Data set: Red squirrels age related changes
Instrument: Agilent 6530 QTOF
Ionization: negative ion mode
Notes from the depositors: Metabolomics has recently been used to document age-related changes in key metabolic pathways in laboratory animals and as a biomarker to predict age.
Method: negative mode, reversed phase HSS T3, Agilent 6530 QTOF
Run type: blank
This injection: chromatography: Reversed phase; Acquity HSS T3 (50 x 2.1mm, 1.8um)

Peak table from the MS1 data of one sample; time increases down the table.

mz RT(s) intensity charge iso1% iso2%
630.384 1373 1.3e3 - - -
796.517 1373 1.3e3 - - -
572.429 1373 1.3e3 - - -
678.392 1373 1.3e3 - - -
782.518 1373 1.2e3 - - -
397.234 1373 5.8e3 - - -
242.176 1373 5.3e3 - - -
669.427 1373 2.7e3 1 68 -
502.180 1373 2.5e3 - - -
145.925 1373 2.3e3 - - -
726.389 1373 2.2e3 - - -
525.341 1373 2.1e3 - - -
745.536 1373 2.1e3 - - -
385.250 1373 1.9e3 - - -
473.255 1373 1.8e3 - - -
387.207 1373 1.8e3 - - -
504.176 1373 1.8e3 - - -
390.127 1373 1.8e3 - - -
102.936 1373 1.8e3 - - -
524.430 1373 1.7e3 - - -
851.594 1373 1.7e3 1 81 -
115.921 1373 1.6e3 - - -
913.652 1373 1.4e3 - - -
586.269 1374 3.9e3 - - -
634.352 1374 2.3e3 - - -
728.392 1374 2.1e3 - - -
529.358 1374 1.8e3 - - -
506.137 1374 1.5e3 - - -
508.125 1374 1.4e3 - - -
570.208 1374 1.3e3 - - -
550.298 1374 4.0e3 - - -
608.306 1374 2.2e3 - - -
587.264 1374 1.9e3 - - -
588.277 1374 1.8e3 - - -
547.302 1374 1.6e3 - - -
163.898 1374 1.3e3 - - -
616.453 1375 2.3e3 - - -
673.394 1376 2.7e3 - - -
464.183 1376 2.0e3 - - -
687.386 1376 1.9e3 - - -
